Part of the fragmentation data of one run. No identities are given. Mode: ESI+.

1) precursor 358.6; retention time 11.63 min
  81.2	24
  83.2	31
  93.1	25
  95.2	25
  107.2	25
  116.2	31
  121.2	27
  125.2	33
  135.3	28
  139.2	26
  189.3	50
  203.3	34
  263.5	35
  273.5	25
  291.5	100
  309.5	76
  317.5	23
  340.7	13
  358.7	78

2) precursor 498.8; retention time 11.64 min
  81.2	35
  89.1	45
  95.2	34
  107.2	29
  109.2	35
  121.2	25
  123.2	31
  123.2	25
  133.2	35
  146.8	20
  167.3	29
  179.3	28
  199.4	82
  217.3	25
  270.5	41
  283.5	56
  417.6	25
  431.7	18
  449.7	29
  449.7	39
  457.7	25
  457.7	22
  458.7	18
  481.7	23
  498.7	23
  498.7	18
  498.9	79
  498.9	100

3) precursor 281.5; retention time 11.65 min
  69.1	33
  81.2	42
  95.2	55
  107.2	40
  109.2	42
  121.2	47
  133.2	30
  137.2	67
  147.3	32
  173.5	38
  193.3	44
  203.4	35
  231.4	37
  249.4	70
  249.4	100
  281.5	47

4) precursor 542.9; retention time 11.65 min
  81.2	30
  89.1	77
  107.2	39
  109.2	30
  109.2	64
  121.2	35
  123.2	46
  123.2	33
  133.2	55
  149.2	29
  153.2	31
  173.5	37
  183.3	34
  199.3	28
  231.4	29
  327.5	50
  493.7	22
  501.7	42
  507.8	21
  511.7	40
  511.8	28
  525.8	32
  542.8	58
  542.8	100
  542.9	35
  543.0	96

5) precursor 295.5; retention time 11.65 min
  69.1	11
  95.2	14
  107.2	18
  109.2	33
  121.2	13
  123.2	13
  137.2	13
  149.3	50
  173.5	18
  189.4	14
  207.3	20
  235.4	42
  263.4	100
  277.5	28
  295.5	11
  295.5	28

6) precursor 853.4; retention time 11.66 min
  95.2	7
  109.2	5
  109.9	3
  121.2	4
  135.3	5
  136.0	3
  152.1	3
  153.3	8
  169.3	6
  173.5	33
  173.5	8
  233.5	6
  261.5	5
  279.5	17
  280.5	4
  296.0	4
  298.7	4
  313.6	57
  314.6	22
  353.6	30
  354.6	11
  542.7	4
  567.2	4
  592.1	87
  593.1	100
  777.4	4
  793.6	4
  818.2	5

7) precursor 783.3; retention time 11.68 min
  87.1	2
  87.1	2
  89.1	2
  95.2	2
  173.5	17
  173.5	3
  239.5	2
  257.4	2
  290.5	18
  291.5	3
  308.5	13
  313.6	16
  314.6	4
  364.6	4
  382.6	9
  383.6	3
  395.4	2
  475.7	2
  499.3	2
  609.2	2
  621.1	86
  622.1	46
  628.8	2
  694.8	2
  748.1	3
  783.3	100

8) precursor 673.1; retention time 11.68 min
  81.1	3
  81.2	7
  83.2	6
  85.1	4
  85.2	4
  91.1	3
  95.2	9
  97.1	3
  109.2	6
  123.2	5
  145.2	4
  163.2	7
  173.5	24
  179.3	3
  239.5	19
  257.5	6
  313.6	100
  314.6	22
  331.6	45
  332.6	9
  401.7	2
  444.0	2
  475.8	5
  573.8	2
  673.0	7

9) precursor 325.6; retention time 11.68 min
  111.2	5
  115.2	4
  153.2	9
  163.3	2
  181.2	5
  186.4	3
  191.3	6
  209.3	100
  210.3	10
  219.3	3
  237.3	94
  238.4	11
  251.4	3
  269.4	26
  270.4	4
  284.5	4
  293.5	10
  325.5	8

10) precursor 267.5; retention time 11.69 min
  57.1	14
  81.2	16
  95.2	22
  109.2	16
  119.2	15
  123.2	13
  133.2	20
  137.2	15
  189.4	29
  199.3	16
  207.4	32
  217.4	20
  235.4	100
  239.4	20
  249.4	23
  267.5	50

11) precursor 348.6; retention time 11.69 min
  69.1	58
  83.2	32
  97.2	33
  111.2	72
  125.2	44
  125.2	53
  129.2	100
  143.2	93
  143.2	23
  157.2	60
  157.3	26
  175.3	79
  189.3	37
  203.3	53
  307.5	35
  317.5	26

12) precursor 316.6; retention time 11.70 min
  81.2	6
  95.2	7
  107.2	6
  109.2	5
  115.2	2
  121.2	5
  173.5	5
  182.3	8
  203.4	7
  239.4	29
  249.4	20
  252.4	9
  267.5	100
  268.5	8
  270.4	16
  285.4	6
  316.6	5

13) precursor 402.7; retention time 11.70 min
  81.2	11
  95.2	16
  115.2	6
  121.2	19
  135.3	14
  179.3	13
  193.3	13
  257.4	13
  275.5	67
  276.5	11
  289.5	14
  303.5	50
  321.5	100
  322.5	21
  335.6	40
  353.6	38
  354.6	11

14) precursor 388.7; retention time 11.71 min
  95.2	6
  151.3	6
  165.3	9
  181.3	7
  251.4	7
  261.4	11
  279.5	48
  280.5	7
  289.5	21
  303.5	9
  307.5	100
  308.5	15
  313.5	13
  321.5	27
  339.6	16
  357.6	9
  388.7	8

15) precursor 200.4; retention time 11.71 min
  56.0	4
  57.1	12
  57.4	2
  70.6	2
  74.1	6
  77.0	2
  87.6	2
  88.2	14
  102.2	6
  115.1	4
  116.2	4
  118.1	8
  140.1	2
  141.0	2
  159.1	3
  163.1	2
  171.3	3
  173.5	4
  174.4	2
  200.3	23
  200.4	100

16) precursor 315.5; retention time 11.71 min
  81.2	8
  95.2	9
  97.2	10
  109.2	8
  113.2	9
  121.2	12
  125.2	9
  163.3	10
  181.3	56
  187.3	7
  223.4	16
  233.4	10
  251.4	63
  267.5	18
  269.4	100
  270.4	9

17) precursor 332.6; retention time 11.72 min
  95.2	3
  113.2	4
  121.2	4
  125.2	3
  163.3	4
  181.3	27
  187.3	4
  195.4	3
  223.4	9
  233.4	4
  251.4	22
  255.4	5
  269.4	100
  270.4	12
  283.5	21
  284.5	3

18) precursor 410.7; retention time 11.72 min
  95.2	28
  109.2	28
  133.2	24
  143.2	37
  163.2	48
  173.5	39
  231.4	26
  283.4	31
  301.5	41
  329.5	42
  333.5	63
  343.5	40
  361.6	100
  375.6	28
  393.6	26
  393.7	13
  410.6	25
  410.7	14

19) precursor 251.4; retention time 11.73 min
  55.1	13
  59.1	50
  67.1	30
  69.1	22
  81.2	42
  83.1	24
  93.2	24
  95.2	40
  97.2	35
  107.2	21
  109.2	21
  121.2	21
  125.2	61
  131.2	24
  146.8	8
  181.3	70
  251.4	100
  251.4	27

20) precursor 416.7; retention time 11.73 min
  81.2	31
  95.2	45
  109.2	44
  121.2	35
  136.2	85
  165.3	36
  173.5	45
  283.5	49
  289.5	60
  297.6	45
  303.5	100
  321.6	42
  335.6	31
  349.6	62
  367.6	58
  399.6	42
  399.7	24
  416.7	27
  416.8	78

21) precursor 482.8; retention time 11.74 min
  69.1	6
  71.2	8
  81.2	7
  89.1	17
  95.2	10
  97.2	6
  109.2	9
  123.2	7
  133.2	10
  211.4	26
  229.4	6
  283.5	24
  285.5	100
  286.5	21
  303.6	37
  304.6	6
  433.7	5
  441.7	6
  447.7	6
  447.7	4
  465.7	3
  482.7	6
  482.7	3
  482.9	4

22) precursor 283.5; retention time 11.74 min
  69.1	30
  81.2	33
  95.2	58
  107.2	39
  109.2	68
  121.2	47
  123.2	35
  163.3	43
  181.3	100
  205.4	34
  209.4	38
  223.4	38
  233.4	37
  251.4	80
  269.4	100
  283.5	44

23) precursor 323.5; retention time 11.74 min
  95.2	5
  109.2	8
  123.2	5
  165.3	5
  207.3	13
  209.4	7
  249.4	15
  263.4	99
  264.4	10
  273.5	6
  283.5	20
  291.4	100
  291.5	14
  292.5	10
  323.5	25
  323.5	4

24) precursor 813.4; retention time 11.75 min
  95.2	5
  109.2	4
  123.2	3
  127.2	2
  146.8	2
  173.5	2
  239.5	6
  240.5	3
  311.6	6
  313.6	100
  314.6	28
  405.4	2
  453.8	6
  454.8	5
  465.7	4
  539.8	13
  540.8	6
  552.1	40
  552.4	2
  553.1	24
  716.5	2
  770.7	2

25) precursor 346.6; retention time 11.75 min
  69.1	16
  81.2	24
  83.2	18
  95.2	100
  109.2	83
  113.2	19
  121.2	16
  123.2	16
  129.2	18
  159.3	17
  173.3	21
  173.5	16
  237.4	18
  251.4	43
  279.5	16
  297.5	49

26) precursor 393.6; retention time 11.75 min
  93.2	7
  95.2	8
  105.2	7
  107.2	7
  109.2	11
  123.2	9
  133.2	7
  173.3	7
  173.5	17
  195.3	10
  285.4	6
  343.5	9
  345.5	9
  353.5	7
  361.6	11
  393.6	100
  393.7	33

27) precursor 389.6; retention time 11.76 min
  95.2	25
  105.2	19
  107.2	25
  109.2	22
  133.2	36
  181.3	42
  205.3	24
  305.4	20
  313.5	100
  314.5	23
  322.5	32
  357.5	30
  357.6	22
  358.6	25
  389.6	55
  389.6	62
  389.7	16
  389.7	27

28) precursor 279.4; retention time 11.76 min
  81.2	5
  95.2	8
  107.2	4
  109.2	5
  121.2	4
  135.3	4
  145.2	4
  149.2	3
  163.3	4
  173.2	2
  173.5	9
  201.2	3
  201.4	5
  219.3	43
  219.4	14
  220.3	1
  229.4	5
  247.4	17
  279.4	100
  279.5	11
  279.5	8

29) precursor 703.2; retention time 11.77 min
  85.1	3
  87.1	7
  89.1	5
  107.0	3
  109.2	4
  117.0	3
  117.2	3
  127.2	3
  133.2	5
  145.2	100
  146.2	8
  173.5	8
  173.5	24
  193.3	3
  203.3	4
  203.9	3
  265.3	3
  275.3	3
  445.2	3
  476.7	3
  486.3	3
  490.7	3
  503.1	3
  503.8	5
  662.1	3
  662.9	3
  696.8	3
  703.2	9

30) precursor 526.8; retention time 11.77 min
  89.1	69
  95.2	21
  107.2	29
  109.2	18
  109.2	33
  119.2	24
  121.2	22
  123.2	21
  133.2	62
  133.2	24
  147.2	20
  149.2	18
  159.3	21
  177.3	17
  183.3	19
  327.5	100
  473.8	16
  477.7	23
  485.7	25
  485.7	24
  491.7	16
  491.8	22
  491.8	16
  509.8	27
  509.9	17
  526.8	34
  526.8	20
  527.0	19

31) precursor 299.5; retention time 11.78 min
  57.1	20
  69.1	19
  81.2	13
  85.1	12
  95.2	15
  97.2	11
  109.2	15
  121.2	10
  137.2	21
  203.4	23
  221.4	37
  231.4	10
  239.4	22
  249.4	74
  267.5	100
  283.5	11

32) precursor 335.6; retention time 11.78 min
  71.2	32
  81.2	17
  83.2	15
  85.2	41
  89.1	66
  95.2	16
  109.2	18
  119.2	14
  121.2	16
  123.2	14
  133.2	30
  146.8	8
  146.9	8
  195.3	32
  275.5	17
  303.5	19
  317.5	17
  335.6	100

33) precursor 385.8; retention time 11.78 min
  81.2	4
  95.2	5
  107.2	3
  109.2	5
  119.2	4
  123.2	3
  170.3	4
  173.5	5
  173.5	5
  319.5	7
  324.6	100
  325.7	19
  337.5	3
  337.6	3
  351.6	4
  369.6	5
  385.6	5
  385.8	19

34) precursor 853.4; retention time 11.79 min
  95.2	5
  109.2	8
  121.2	5
  123.2	4
  135.3	6
  153.3	5
  161.3	4
  169.3	9
  173.5	50
  187.8	4
  233.5	7
  276.8	4
  279.5	20
  285.2	5
  307.9	4
  313.6	76
  314.6	27
  353.6	30
  354.6	11
  396.8	5
  427.7	4
  466.6	5
  539.8	10
  540.8	4
  554.5	4
  592.1	95
  593.1	100
  645.3	5

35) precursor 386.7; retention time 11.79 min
  81.2	13
  95.2	27
  107.2	17
  109.2	23
  121.2	14
  133.2	13
  170.3	15
  319.5	28
  325.7	100
  337.5	14
  337.6	18
  345.5	13
  351.6	14
  354.6	13
  369.6	15
  386.6	13
  386.6	28
  386.8	27

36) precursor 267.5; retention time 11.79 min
  57.1	15
  81.2	8
  95.2	9
  99.1	100
  107.2	7
  109.2	7
  119.2	12
  133.2	17
  137.2	18
  137.2	8
  140.1	5
  147.3	8
  165.3	9
  189.4	23
  235.4	25
  249.4	10
  267.4	9
  267.5	25

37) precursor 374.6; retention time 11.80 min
  81.2	21
  95.2	34
  109.2	29
  123.2	21
  133.2	20
  173.5	20
  247.4	30
  275.4	64
  279.5	23
  279.5	24
  293.5	31
  293.5	20
  307.5	100
  307.5	21
  325.5	42
  343.6	52

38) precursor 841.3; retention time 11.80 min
  97.2	6
  109.2	6
  125.2	12
  155.3	5
  171.3	7
  173.5	29
  189.3	20
  191.3	5
  227.4	62
  228.4	13
  235.0	5
  245.4	91
  246.4	19
  311.6	96
  312.6	25
  322.3	6
  340.9	7
  359.6	6
  427.4	6
  468.4	7
  481.8	100
  482.8	73
  487.3	5
  535.3	5
  616.1	7
  729.9	7
  731.0	6
  841.2	10

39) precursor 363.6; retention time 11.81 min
  69.1	48
  81.2	50
  93.2	42
  95.2	83
  109.2	51
  115.2	30
  119.2	54
  123.2	42
  133.2	59
  135.3	43
  145.2	50
  173.5	97
  249.4	42
  258.4	78
  305.5	76
  317.4	63
  333.5	100

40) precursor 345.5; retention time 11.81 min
  81.2	31
  95.2	54
  107.2	16
  109.2	44
  121.2	20
  123.2	24
  133.2	17
  201.4	30
  219.4	36
  251.4	100
  265.4	27
  279.5	18
  285.5	20
  297.5	53
  313.5	17
  345.5	64
  345.7	9

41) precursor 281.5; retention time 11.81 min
  69.1	24
  81.2	31
  93.2	22
  95.2	44
  107.2	28
  109.2	33
  119.2	20
  133.2	23
  137.2	100
  151.3	32
  203.3	20
  203.4	23
  249.4	60
  249.4	74
  267.4	39
  281.5	74

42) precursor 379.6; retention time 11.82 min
  81.2	5
  89.1	5
  95.2	7
  109.2	5
  115.2	5
  121.2	6
  135.3	4
  143.2	6
  173.5	9
  178.3	6
  206.4	10
  224.4	7
  339.5	5
  347.5	7
  379.6	20
  379.6	100
  379.7	3

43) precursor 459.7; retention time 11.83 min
  81.2	15
  95.2	20
  107.2	12
  109.2	19
  111.2	14
  121.2	14
  123.2	12
  133.2	17
  149.2	11
  165.3	11
  167.3	12
  173.5	17
  173.5	18
  193.3	12
  383.6	11
  425.7	14
  425.7	10
  427.6	14
  427.7	12
  428.7	8
  441.7	14
  443.7	15
  459.7	16
  459.7	100
  459.7	68
  459.8	10

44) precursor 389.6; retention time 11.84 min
  81.2	7
  95.2	6
  248.4	18
  262.4	9
  280.5	31
  289.5	16
  290.5	100
  291.5	9
  308.5	15
  321.5	6
  322.5	66
  340.6	10
  354.6	11
  355.5	9
  389.6	14
  389.6	25
  389.7	7
  389.7	5

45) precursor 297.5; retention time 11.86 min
  69.1	32
  81.2	22
  95.2	33
  107.2	18
  109.2	75
  121.2	21
  123.2	24
  135.3	18
  137.2	32
  139.2	17
  149.3	37
  203.4	16
  233.5	21
  247.4	18
  265.4	19
  279.5	100

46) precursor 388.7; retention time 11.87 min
  95.2	5
  109.2	5
  123.2	9
  151.2	5
  247.4	19
  261.4	9
  265.4	7
  279.5	31
  289.5	100
  290.5	19
  307.5	16
  321.5	58
  322.5	11
  339.6	9
  353.6	9
  357.6	9
  388.7	6

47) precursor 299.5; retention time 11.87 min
  69.1	50
  83.2	13
  95.2	17
  97.2	24
  109.2	27
  111.2	26
  137.2	20
  147.3	14
  151.3	20
  155.3	24
  203.4	50
  221.4	100
  239.4	20
  249.4	64
  267.5	23
  285.5	27

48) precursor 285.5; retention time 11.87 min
  69.1	60
  81.2	36
  95.2	41
  97.2	31
  109.2	49
  133.2	47
  147.3	31
  151.3	31
  189.4	60
  203.4	29
  207.4	48
  221.4	55
  235.4	80
  249.4	31
  253.4	53
  271.5	100

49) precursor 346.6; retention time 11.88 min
  67.1	11
  81.2	27
  95.2	27
  109.2	22
  121.2	22
  135.3	23
  201.4	74
  203.4	14
  219.4	82
  221.4	15
  247.4	14
  251.4	100
  252.5	12
  253.5	14
  265.4	19
  297.5	23

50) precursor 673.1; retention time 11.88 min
  81.2	4
  83.2	5
  85.1	8
  91.1	7
  95.2	8
  97.1	5
  97.2	3
  109.2	7
  123.2	4
  127.2	5
  145.2	7
  163.2	7
  173.5	5
  239.5	24
  240.5	4
  257.5	5
  313.6	100
  314.6	22
  331.6	58
  332.6	13
  673.0	3

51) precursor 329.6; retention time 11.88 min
  67.1	25
  81.2	66
  83.2	16
  95.2	59
  109.2	45
  119.2	18
  121.2	38
  123.2	21
  135.3	45
  137.2	19
  201.4	100
  219.4	83
  247.4	17
  251.4	60
  265.4	20
  281.5	22

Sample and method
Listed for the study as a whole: Synechococcus, environmental samples
Mass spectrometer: Orbitrap ID-X
Sample: extract: PPL solid-phase extraction; method: Orbitrap ID-X, positive mode, MS2
Data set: DOM Interlab-LCMS 2021 - lab13
Accession: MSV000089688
